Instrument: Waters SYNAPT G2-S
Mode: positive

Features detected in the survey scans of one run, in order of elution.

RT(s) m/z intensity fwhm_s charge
179 740.072 1.4e3 16 -
179 763.395 1.4e3 30 -
183 289.033 7.8e3 16 -
183 273.059 3.2e3 25 -
183 722.506 2.7e3 84 -
183 751.231 2.6e3 119 -
183 344.279 1.8e3 25 -
183 849.553 1.7e3 37 -
183 751.118 1.3e3 30 -
183 368.279 1.3e3 30 -
186 458.470 2.6e3 258 -
186 652.162 2.0e3 47 -
186 348.326 1.3e3 38 -
191 693.160 2.1e3 98 -
191 778.213 1.8e3 17 -
191 477.311 1.5e3 47 -
191 233.078 1.3e3 56 -
195 450.266 3.1e3 42 -
195 550.384 3.0e3 35 -
195 552.398 2.9e3 38 1
195 614.181 1.2e3 33 -
195 141.070 1.2e3 42 -
195 375.212 9.0e2 33 -
200 550.327 7.0e3 35 1
200 526.327 5.0e3 47 1
200 283.122 4.7e3 33 -
200 538.384 2.8e3 38 -
200 609.299 1.9e3 33 -
200 361.200 1.3e3 26 -
200 431.241 1.2e3 47 -
200 309.256 1.0e3 25 -
200 653.412 7.5e2 30 -
204 504.342 7.7e3 68 1
204 191.023 4.1e3 16 -
204 131.002 3.8e3 16 -
204 572.367 2.3e3 72 -
204 780.148 2.2e3 106 -
204 316.248 2.1e3 21 -
204 282.051 1.4e3 131 -
204 538.162 1.1e3 139 -
